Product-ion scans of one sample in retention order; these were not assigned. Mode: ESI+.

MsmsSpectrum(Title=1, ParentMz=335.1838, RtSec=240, m_z=np.array([335.184, 184.130, 116.073, 131.976, 280.160, 192.103, 318.143, 309.906, 209.122, 277.178, 215.054, 266.089, 299.240, 310.995, 333.163, 177.023, 234.186, 139.046]), height=np.array([999, 245, 241, 235, 235, 211, 211, 200, 184, 184, 170, 170, 163, 156, 156, 150, 150, 143]))

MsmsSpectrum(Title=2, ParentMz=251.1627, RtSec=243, m_z=np.array([251.163, 223.022, 178.083, 178.051, 223.108, 87.039, 167.057, 233.201, 169.125, 123.012, 111.111, 180.105, 134.010, 138.948, 233.125, 233.174, 224.164, 149.940]), height=np.array([999, 92, 89, 84, 83, 81, 81, 81, 80, 78, 77, 75, 73, 73, 70, 69, 67, 66]))

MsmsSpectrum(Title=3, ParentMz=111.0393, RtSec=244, m_z=np.array([87.002, 88.022, 111.038, 91.024, 97.032, 99.009, 100.030, 99.070]), height=np.array([999, 980, 714, 695, 695, 599, 438, 371]))

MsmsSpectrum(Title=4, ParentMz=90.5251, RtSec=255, m_z=np.array([88.022, 79.016, 81.519, 88.414, 75.189]), height=np.array([999, 188, 182, 73, 64]))

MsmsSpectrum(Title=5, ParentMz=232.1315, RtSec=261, m_z=np.array([87.042, 214.125, 172.099, 109.027, 136.080, 229.117, 97.993, 116.005, 130.042, 176.083, 130.090, 191.137, 107.082, 232.134, 149.972, 201.008, 167.948, 173.099]), height=np.array([999, 764, 662, 652, 642, 642, 632, 622, 560, 560, 530, 479, 469, 438, 428, 408, 387, 347]))

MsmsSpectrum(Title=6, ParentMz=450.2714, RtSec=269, m_z=np.array([227.126, 415.233, 177.095, 295.192, 92.097, 129.064, 173.083, 220.181, 303.773, 422.008, 397.260, 432.281, 448.358, 295.999, 397.219, 150.059, 288.143, 143.106]), height=np.array([999, 837, 464, 448, 313, 313, 308, 302, 302, 302, 297, 297, 297, 292, 286, 281, 281, 275]))

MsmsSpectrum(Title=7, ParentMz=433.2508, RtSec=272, m_z=np.array([270.168, 103.070, 324.092, 369.352, 318.061, 351.120, 417.093, 388.298, 135.078, 227.129, 241.149, 417.251, 431.238, 195.137, 154.152, 209.050, 333.175, 125.104]), height=np.array([999, 936, 860, 822, 772, 772, 746, 708, 695, 695, 695, 695, 695, 683, 658, 658, 633, 607]))

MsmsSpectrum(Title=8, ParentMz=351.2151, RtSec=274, m_z=np.array([351.217, 239.110, 113.064, 180.036, 191.107, 144.018, 230.166, 272.080, 349.204, 235.112, 97.064, 335.232, 128.120, 301.173, 266.959, 296.790, 326.219, 294.022]), height=np.array([999, 675, 638, 592, 555, 527, 527, 509, 509, 490, 481, 472, 462, 462, 453, 453, 453, 444]))

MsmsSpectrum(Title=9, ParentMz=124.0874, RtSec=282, m_z=np.array([124.089, 100.036, 84.044, 82.945, 95.051, 88.889]), height=np.array([999, 256, 129, 96, 21, 12]))

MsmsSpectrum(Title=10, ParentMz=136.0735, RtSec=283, m_z=np.array([136.074, 124.052, 115.048, 98.985, 109.940, 109.075]), height=np.array([999, 228, 214, 171, 135, 49]))

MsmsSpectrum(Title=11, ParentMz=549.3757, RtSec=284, m_z=np.array([549.382, 524.015, 237.192, 251.105, 531.153, 235.087, 251.203, 527.000, 174.073, 234.116, 487.439, 488.247, 151.070, 183.122, 239.181, 380.989, 483.549, 213.053]), height=np.array([999, 818, 783, 726, 693, 670, 659, 659, 636, 636, 636, 624, 613, 613, 613, 613, 613, 590]))

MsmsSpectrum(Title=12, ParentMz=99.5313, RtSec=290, m_z=np.array([88.022, 97.028, 97.995]), height=np.array([999, 204, 190]))

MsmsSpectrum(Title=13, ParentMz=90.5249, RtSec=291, m_z=np.array([88.021, 88.037, 88.302]), height=np.array([999, 308, 61]))

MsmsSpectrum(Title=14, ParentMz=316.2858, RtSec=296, m_z=np.array([149.060, 250.263, 314.716, 257.114, 229.157, 83.023, 167.171, 299.160, 277.203, 176.117, 252.140, 248.237, 112.084, 249.237, 258.087, 287.081, 147.086, 254.202]), height=np.array([999, 645, 628, 619, 557, 548, 513, 504, 477, 469, 469, 460, 442, 416, 416, 398, 389, 389]))

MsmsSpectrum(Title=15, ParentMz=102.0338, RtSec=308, m_z=np.array([79.018, 97.028, 88.026, 84.971, 100.032, 87.041]), height=np.array([999, 704, 617, 287, 235, 147]))

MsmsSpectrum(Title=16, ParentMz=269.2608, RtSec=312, m_z=np.array([269.262, 173.133, 129.053, 151.119, 255.088, 202.117, 155.084, 112.077, 186.110, 241.780, 246.112, 123.113, 121.103, 99.118, 154.960, 251.162, 215.186, 240.909]), height=np.array([999, 464, 444, 405, 392, 372, 366, 313, 307, 307, 307, 294, 281, 268, 242, 242, 183, 176]))

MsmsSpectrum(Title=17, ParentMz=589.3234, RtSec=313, m_z=np.array([227.128, 401.220, 383.211, 571.322, 415.231, 553.298, 554.301, 171.105, 213.112, 589.330, 228.132, 97.099, 172.109, 189.112, 573.366, 535.291, 553.355, 369.222]), height=np.array([999, 758, 740, 658, 623, 555, 458, 438, 396, 382, 355, 324, 293, 289, 279, 241, 241, 238]))

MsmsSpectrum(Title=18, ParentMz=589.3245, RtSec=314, m_z=np.array([401.219, 415.238, 245.138, 571.318, 383.207, 331.714, 213.111, 203.190, 171.110, 532.280, 365.107, 554.292, 125.095, 350.181, 293.173, 136.076, 199.124, 219.141]), height=np.array([999, 449, 436, 419, 313, 309, 292, 284, 271, 271, 267, 267, 250, 250, 245, 241, 241, 241]))

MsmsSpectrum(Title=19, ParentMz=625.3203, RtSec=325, m_z=np.array([625.325, 437.203, 622.024, 438.199, 211.104, 309.182, 227.123, 623.371, 449.294, 320.157, 339.146, 424.340, 562.036, 311.199, 321.157, 385.129, 337.953, 247.936]), height=np.array([999, 341, 232, 202, 180, 177, 175, 175, 172, 169, 169, 158, 158, 156, 153, 150, 147, 145]))

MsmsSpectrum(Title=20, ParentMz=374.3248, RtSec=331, m_z=np.array([255.235, 374.325, 93.073, 316.072, 81.069, 167.142, 353.161, 222.936, 341.166, 186.878, 199.174, 351.161, 245.071, 274.150, 207.103, 342.092, 333.182, 372.185]), height=np.array([999, 662, 157, 134, 130, 126, 124, 122, 122, 118, 118, 114, 109, 109, 107, 107, 105, 105]))

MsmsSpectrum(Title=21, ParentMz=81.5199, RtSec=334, m_z=np.array([79.016]), height=np.array([999]))

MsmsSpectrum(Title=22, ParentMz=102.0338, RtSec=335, m_z=np.array([88.022, 79.018, 97.032, 99.030, 96.991, 91.001]), height=np.array([999, 262, 199, 133, 131, 125]))

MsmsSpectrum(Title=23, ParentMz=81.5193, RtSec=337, m_z=np.array([79.018, 78.968]), height=np.array([999, 629]))

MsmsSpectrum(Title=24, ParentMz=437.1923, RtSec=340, m_z=np.array([437.195, 392.145, 180.113, 355.121, 342.169, 356.925, 418.345, 215.142, 227.207, 368.161, 362.351, 419.321, 125.033, 255.208, 229.114, 260.136, 331.164, 421.110]), height=np.array([999, 468, 351, 315, 283, 274, 270, 266, 261, 257, 243, 234, 230, 230, 225, 225, 225, 225]))

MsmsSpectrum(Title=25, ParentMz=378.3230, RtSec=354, m_z=np.array([145.121, 360.209, 210.078, 229.091, 195.083, 309.308, 190.034, 175.153, 125.071, 335.175, 171.091, 299.258, 335.313, 265.181, 89.058, 267.288, 339.685, 325.272]), height=np.array([999, 552, 485, 462, 455, 455, 425, 418, 403, 403, 380, 380, 380, 373, 358, 350, 350, 343]))

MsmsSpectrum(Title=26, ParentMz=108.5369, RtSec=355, m_z=np.array([98.512, 87.004, 98.014]), height=np.array([999, 438, 421]))

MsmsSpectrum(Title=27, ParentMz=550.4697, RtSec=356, m_z=np.array([550.470, 312.329, 400.381, 444.407, 356.361, 401.378, 345.163, 488.425, 313.329, 357.357, 489.427, 423.276, 214.990, 355.346, 532.459, 510.348, 425.878, 511.143]), height=np.array([999, 218, 201, 172, 114, 108, 81, 79, 71, 65, 63, 61, 55, 55, 54, 48, 47, 47]))

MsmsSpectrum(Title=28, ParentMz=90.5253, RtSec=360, m_z=np.array([88.022, 79.019, 90.525, 88.154, 88.801]), height=np.array([999, 418, 209, 75, 45]))

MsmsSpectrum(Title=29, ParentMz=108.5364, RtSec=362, m_z=np.array([98.510, 87.004, 96.005, 88.382, 107.035, 105.541, 94.584]), height=np.array([999, 646, 562, 487, 394, 294, 210]))

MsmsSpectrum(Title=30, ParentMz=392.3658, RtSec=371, m_z=np.array([392.364, 349.363, 376.352, 328.196, 211.070, 288.096, 381.707, 175.063, 335.192, 138.131, 372.683, 336.150, 374.201, 99.044, 209.199, 241.165, 279.213, 338.220]), height=np.array([999, 802, 751, 572, 512, 470, 470, 444, 444, 435, 435, 410, 401, 393, 393, 393, 393, 393]))

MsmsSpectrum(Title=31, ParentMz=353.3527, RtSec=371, m_z=np.array([353.351, 107.068, 269.162, 169.109, 113.083, 219.135, 191.183, 255.240, 97.099, 344.106, 302.271, 225.108, 325.999, 85.101, 241.233, 263.155, 332.195, 101.087]), height=np.array([999, 650, 577, 544, 536, 503, 487, 487, 479, 471, 455, 439, 439, 422, 422, 414, 414, 406]))

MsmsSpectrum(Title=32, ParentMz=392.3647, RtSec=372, m_z=np.array([392.367, 297.247, 337.164, 360.710, 220.048, 288.866, 353.186, 375.341, 192.174, 322.205, 260.232, 367.150, 183.984, 207.137, 265.220, 349.356, 164.143, 218.164]), height=np.array([999, 386, 320, 284, 249, 244, 244, 240, 231, 231, 218, 218, 204, 204, 200, 200, 195, 195]))

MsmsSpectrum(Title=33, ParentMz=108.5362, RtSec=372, m_z=np.array([98.509, 99.058]), height=np.array([999, 533]))

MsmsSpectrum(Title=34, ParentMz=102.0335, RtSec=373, m_z=np.array([88.021, 79.016, 100.033, 97.028, 80.105]), height=np.array([999, 640, 500, 435, 327]))

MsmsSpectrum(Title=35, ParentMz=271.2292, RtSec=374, m_z=np.array([109.100, 149.136, 254.250, 207.160, 241.944, 191.030, 237.239, 261.160, 211.087, 237.132, 247.999, 202.101, 253.215, 209.122, 247.236, 269.215, 189.087, 210.124]), height=np.array([999, 903, 712, 659, 659, 606, 606, 606, 595, 584, 584, 553, 553, 489, 446, 436, 425, 404]))

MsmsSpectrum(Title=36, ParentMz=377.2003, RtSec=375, m_z=np.array([297.242, 98.099, 298.252, 194.203, 344.062, 158.998, 319.236, 219.020, 361.247, 195.127, 288.262, 297.314, 265.104, 114.967, 296.078, 375.198, 233.113, 370.281]), height=np.array([999, 335, 297, 293, 293, 279, 279, 260, 260, 223, 218, 214, 209, 205, 205, 205, 200, 190]))

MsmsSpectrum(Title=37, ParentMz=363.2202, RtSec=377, m_z=np.array([363.217, 105.001, 177.023, 287.159, 99.116, 320.174, 325.103, 153.139, 165.164, 250.183, 241.213, 345.236, 178.027, 361.141, 199.065, 361.360, 219.029, 221.161]), height=np.array([999, 822, 483, 475, 443, 443, 443, 427, 411, 411, 403, 387, 379, 379, 370, 370, 362, 354]))

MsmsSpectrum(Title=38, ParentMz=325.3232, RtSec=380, m_z=np.array([325.325, 125.064, 112.973, 282.321, 263.236, 212.238, 305.240, 97.103, 105.069, 135.118, 217.167, 285.274, 262.949, 323.305, 245.223, 283.264, 226.115, 235.008]), height=np.array([999, 237, 187, 184, 181, 178, 172, 169, 158, 152, 149, 137, 134, 134, 117, 117, 105, 93]))

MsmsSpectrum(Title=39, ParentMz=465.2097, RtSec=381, m_z=np.array([419.178, 442.197, 385.289, 401.171, 312.775, 447.336, 386.290, 287.108, 294.185, 383.671, 425.233, 442.250, 351.250, 360.756, 435.241, 221.161, 446.399, 452.244]), height=np.array([999, 986, 884, 560, 522, 490, 433, 420, 420, 414, 414, 414, 382, 382, 363, 356, 356, 344]))

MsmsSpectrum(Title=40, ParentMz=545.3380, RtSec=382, m_z=np.array([543.336, 290.182, 129.040, 331.232, 200.124, 481.382, 188.109, 395.226, 396.468, 109.104, 102.067, 161.139, 372.169, 191.071, 219.179, 312.185, 308.008, 222.975]), height=np.array([999, 820, 747, 715, 694, 684, 673, 652, 652, 642, 610, 610, 610, 600, 600, 589, 568, 558]))

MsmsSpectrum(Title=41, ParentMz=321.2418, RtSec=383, m_z=np.array([321.240, 305.237, 121.105, 280.294, 189.051, 319.222, 281.256, 285.171, 196.208, 95.028, 207.177, 219.132, 276.079, 195.015, 149.128, 173.109, 199.169, 225.180]), height=np.array([999, 626, 559, 466, 457, 457, 432, 423, 415, 390, 390, 390, 390, 372, 356, 356, 330, 322]))

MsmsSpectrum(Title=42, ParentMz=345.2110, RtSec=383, m_z=np.array([237.220, 129.067, 213.062, 334.181, 101.033, 208.131, 133.096, 306.207, 329.202, 240.070, 282.278, 327.214, 309.248, 175.145, 287.176, 336.175, 267.228, 271.251]), height=np.array([999, 955, 926, 782, 724, 710, 695, 695, 695, 680, 680, 680, 666, 637, 608, 594, 565, 521]))

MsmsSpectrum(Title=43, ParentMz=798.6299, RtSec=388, m_z=np.array([798.626, 560.486, 605.521, 639.754, 517.459, 516.461, 795.462, 604.544, 649.531, 163.113, 371.185, 264.179, 423.251, 467.138, 548.656, 296.331, 483.177, 518.445]), height=np.array([999, 384, 191, 185, 161, 154, 143, 139, 139, 137, 126, 115, 115, 115, 115, 113, 113, 113]))

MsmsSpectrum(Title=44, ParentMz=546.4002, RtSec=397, m_z=np.array([529.370, 546.406, 133.086, 209.116, 353.201, 544.750, 211.138, 530.373, 219.183, 289.251, 89.062, 121.065, 338.205, 279.159, 413.208, 335.255, 518.784, 149.133]), height=np.array([999, 839, 700, 370, 303, 303, 294, 294, 290, 285, 281, 281, 281, 268, 268, 245, 245, 241]))

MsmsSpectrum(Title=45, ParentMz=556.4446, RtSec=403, m_z=np.array([556.450, 371.234, 133.088, 539.436, 101.061, 323.303, 370.278, 139.056, 176.110, 280.198, 169.050, 172.096, 227.202, 111.076, 436.937, 372.232, 377.734, 443.252]), height=np.array([999, 657, 488, 400, 348, 314, 299, 290, 290, 285, 280, 280, 280, 270, 265, 261, 261, 256]))

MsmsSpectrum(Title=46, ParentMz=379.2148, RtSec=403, m_z=np.array([120.996, 102.985, 341.266, 341.220, 298.282, 175.151, 234.150, 233.047, 377.239, 119.086, 177.114, 186.113, 193.030, 363.312, 327.208, 194.112, 283.352, 369.242]), height=np.array([999, 856, 320, 310, 285, 280, 280, 276, 276, 261, 261, 256, 256, 226, 221, 212, 212, 212]))

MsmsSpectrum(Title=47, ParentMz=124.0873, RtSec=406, m_z=np.array([124.087, 82.028]), height=np.array([999, 38]))

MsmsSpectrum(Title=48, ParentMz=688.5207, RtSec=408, m_z=np.array([688.520, 363.184, 686.409, 134.093, 227.198, 331.272, 207.123, 685.433, 123.036, 133.084, 417.187, 349.283, 171.116, 349.178, 329.207, 386.188, 507.181, 489.310]), height=np.array([999, 509, 483, 380, 380, 374, 367, 354, 348, 348, 348, 342, 329, 329, 322, 322, 322, 316]))

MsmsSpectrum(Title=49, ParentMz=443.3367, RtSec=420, m_z=np.array([443.341, 441.331, 109.102, 139.150, 179.112, 98.977, 370.220, 209.079, 185.135, 323.699, 137.096, 187.167, 189.168, 246.134, 311.301, 405.338, 427.325, 163.073]), height=np.array([999, 166, 138, 134, 127, 124, 117, 113, 111, 108, 106, 106, 106, 104, 104, 101, 101, 97]))

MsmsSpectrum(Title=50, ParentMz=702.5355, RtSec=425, m_z=np.array([702.537, 221.815, 699.353, 229.132, 103.041, 177.114, 443.153, 452.358, 521.432, 524.428, 127.149, 427.207, 550.640, 619.451, 444.313, 227.198, 271.047, 301.179]), height=np.array([999, 326, 290, 270, 265, 260, 255, 250, 250, 245, 235, 235, 235, 235, 229, 224, 224, 224]))

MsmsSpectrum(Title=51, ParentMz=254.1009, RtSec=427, m_z=np.array([172.095, 112.073, 87.041, 134.997, 105.067, 239.145, 194.078, 210.218, 219.208, 205.022, 173.098, 237.226, 133.082, 238.121]), height=np.array([999, 462, 410, 410, 350, 328, 298, 276, 253, 246, 224, 224, 127, 89]))

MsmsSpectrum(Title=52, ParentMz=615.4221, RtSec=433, m_z=np.array([615.422, 613.414, 372.169, 613.387, 313.697, 315.276, 270.825, 334.220, 144.116, 245.142, 264.266, 241.053, 100.076, 257.104, 359.156, 382.367, 396.370, 407.268]), height=np.array([999, 149, 138, 138, 134, 131, 129, 129, 125, 118, 118, 116, 112, 112, 112, 112, 110, 110]))

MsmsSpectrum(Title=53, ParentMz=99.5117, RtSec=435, m_z=np.array([97.009, 89.002, 87.999, 88.021, 97.030]), height=np.array([999, 938, 845, 845, 830]))

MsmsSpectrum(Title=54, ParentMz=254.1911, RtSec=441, m_z=np.array([254.191, 172.096, 170.094, 219.215, 97.100, 197.156, 120.094, 173.093, 238.219, 115.084, 196.110, 236.904, 139.990, 203.073, 149.138, 152.829, 137.131, 195.111]), height=np.array([999, 205, 155, 91, 70, 69, 66, 62, 61, 58, 57, 57, 55, 55, 54, 54, 52, 52]))

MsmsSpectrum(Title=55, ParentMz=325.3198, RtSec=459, m_z=np.array([285.276, 325.321, 267.271, 193.195, 149.129, 286.939, 323.197, 111.079, 313.190, 194.197, 167.175, 265.158, 83.084, 221.229, 137.128, 286.279, 221.131, 235.917]), height=np.array([999, 715, 552, 544, 487, 487, 487, 471, 447, 439, 422, 406, 382, 374, 357, 341, 333, 333]))

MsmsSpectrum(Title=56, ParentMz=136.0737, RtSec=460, m_z=np.array([136.076, 109.064, 117.962, 124.088, 106.887]), height=np.array([999, 346, 161, 151, 25]))

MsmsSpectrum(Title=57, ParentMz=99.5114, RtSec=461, m_z=np.array([97.011, 79.014, 88.018, 87.997, 89.086, 97.081]), height=np.array([999, 452, 427, 359, 137, 68]))

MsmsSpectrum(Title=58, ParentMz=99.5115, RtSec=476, m_z=np.array([88.021, 86.042]), height=np.array([999, 88]))

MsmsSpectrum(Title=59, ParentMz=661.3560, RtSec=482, m_z=np.array([661.357, 541.405, 92.005, 175.095, 365.317, 541.451, 206.139, 219.217, 302.188, 267.212, 354.072, 521.329, 558.406, 658.822, 615.468, 281.096, 435.324, 259.088]), height=np.array([999, 312, 128, 104, 104, 104, 99, 94, 92, 91, 91, 87, 87, 87, 86, 84, 82, 81]))

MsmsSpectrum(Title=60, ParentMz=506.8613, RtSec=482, m_z=np.array([467.353, 498.334, 498.360, 506.858, 498.843, 373.219, 177.119, 469.379, 109.064, 467.150, 415.324, 199.132, 241.137, 461.248, 483.076, 109.100, 113.134, 188.103]), height=np.array([999, 620, 538, 538, 527, 521, 406, 390, 351, 346, 335, 329, 329, 329, 324, 318, 313, 313]))

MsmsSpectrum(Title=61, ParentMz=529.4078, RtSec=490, m_z=np.array([529.410, 527.366, 315.230, 425.245, 525.608, 469.363, 274.179, 467.344, 191.180, 201.158, 151.103, 293.765, 325.328, 525.649, 527.268, 265.126, 279.152, 316.870]), height=np.array([999, 42, 36, 35, 32, 30, 28, 28, 27, 27, 27, 26, 26, 25, 25, 25, 25, 25]))

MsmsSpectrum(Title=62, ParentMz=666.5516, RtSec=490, m_z=np.array([145.122, 361.293, 229.963, 146.128, 619.405, 190.074, 316.778, 663.468, 244.159, 426.229, 433.368, 507.377, 567.402, 217.185, 347.289, 184.070, 190.132, 307.094]), height=np.array([999, 427, 375, 347, 347, 341, 335, 329, 323, 323, 318, 318, 318, 306, 306, 289, 289, 289]))

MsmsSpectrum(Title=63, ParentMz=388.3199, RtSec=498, m_z=np.array([388.317, 321.331, 329.187, 149.019, 347.355, 361.352, 366.396, 342.313, 197.220, 242.228, 371.350, 125.131, 151.108, 367.275, 369.324, 279.149, 371.168, 322.301]), height=np.array([999, 337, 255, 238, 238, 238, 234, 203, 195, 195, 169, 164, 164, 160, 156, 147, 143, 134]))

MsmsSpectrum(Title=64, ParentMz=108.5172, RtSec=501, m_z=np.array([107.965, 108.080, 108.919]), height=np.array([999, 548, 426]))

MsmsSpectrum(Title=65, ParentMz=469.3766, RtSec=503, m_z=np.array([469.375, 467.371, 319.271, 466.248, 194.117, 80.050, 102.067, 287.174, 451.374, 451.416, 466.464, 181.094, 429.165, 201.168, 405.345, 436.424, 293.224, 166.095]), height=np.array([999, 562, 247, 240, 218, 215, 215, 208, 208, 200, 186, 183, 183, 172, 172, 172, 165, 161]))

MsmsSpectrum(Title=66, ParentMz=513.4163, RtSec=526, m_z=np.array([513.418, 469.382, 511.396, 470.411, 243.214, 244.928, 362.405, 381.367, 161.023, 249.097, 167.114, 185.011, 378.236, 510.267, 459.313, 455.342, 251.106, 252.876]), height=np.array([999, 110, 89, 85, 79, 73, 73, 66, 64, 64, 62, 62, 62, 60, 58, 57, 56, 56]))

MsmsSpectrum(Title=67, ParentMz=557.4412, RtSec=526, m_z=np.array([557.440, 121.105, 555.482, 175.082, 192.076, 327.204, 441.315, 311.112, 135.115, 177.116, 388.756, 305.728, 455.384, 549.393, 220.175, 494.378, 176.099, 198.046]), height=np.array([999, 181, 181, 166, 161, 158, 156, 153, 148, 146, 133, 128, 128, 128, 125, 123, 120, 120]))

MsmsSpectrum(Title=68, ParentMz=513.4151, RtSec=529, m_z=np.array([513.415, 191.145, 288.191, 286.139, 327.121, 133.062, 489.813, 187.162, 511.813, 131.106, 444.022, 421.222, 510.443, 443.298, 472.384, 442.427, 451.350, 493.384]), height=np.array([999, 124, 117, 110, 110, 106, 104, 101, 97, 92, 92, 90, 90, 88, 88, 86, 84, 84]))

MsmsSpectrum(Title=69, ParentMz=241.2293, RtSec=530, m_z=np.array([241.229, 86.988, 133.101, 144.105, 198.226, 138.024, 225.139, 184.109, 184.892, 198.146, 201.113, 195.046, 97.099, 225.097, 223.106]), height=np.array([999, 217, 163, 160, 156, 153, 153, 150, 150, 129, 129, 112, 82, 75, 71]))

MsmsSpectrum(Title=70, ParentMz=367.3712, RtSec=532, m_z=np.array([367.373, 365.359, 350.352, 95.088, 183.050, 140.106, 365.319, 87.058, 171.138, 97.068, 186.143, 365.140, 157.099, 200.969, 224.123, 323.306, 267.249, 321.324]), height=np.array([999, 450, 291, 281, 258, 244, 244, 239, 239, 225, 220, 220, 216, 211, 211, 211, 202, 202]))

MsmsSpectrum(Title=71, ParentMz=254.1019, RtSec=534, m_z=np.array([172.097, 194.081, 239.149, 166.116, 173.104, 235.243, 184.981, 177.116, 201.051, 86.057, 196.111, 187.020, 213.242, 214.120, 145.075, 186.105]), height=np.array([999, 443, 438, 330, 319, 293, 283, 258, 258, 247, 242, 232, 232, 211, 185, 170]))

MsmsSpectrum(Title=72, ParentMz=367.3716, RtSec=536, m_z=np.array([367.374, 87.049, 245.221, 350.324, 244.848, 172.156, 306.277, 142.156, 252.876, 233.020, 322.342, 255.066, 253.114, 225.020, 294.217, 230.058, 207.212, 351.337]), height=np.array([999, 611, 555, 523, 491, 484, 484, 444, 436, 412, 404, 396, 389, 373, 373, 365, 349, 349]))

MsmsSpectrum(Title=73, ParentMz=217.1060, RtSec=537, m_z=np.array([217.105, 80.947, 90.979, 148.988, 176.112, 82.941, 194.009, 187.064, 139.056, 162.084]), height=np.array([999, 377, 261, 211, 211, 207, 153, 120, 21, 21]))

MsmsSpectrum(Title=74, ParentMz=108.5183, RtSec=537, m_z=np.array([108.081]), height=np.array([999]))

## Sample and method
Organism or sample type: Homo sapiens
MS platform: maXis
Preparation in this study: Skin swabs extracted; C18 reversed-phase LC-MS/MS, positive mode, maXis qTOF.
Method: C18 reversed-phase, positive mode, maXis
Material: skin swab
Study: Skin of the Hadza - C18-LC-MS/MS Positive Polarity
Tags: food, honey, plants, environment
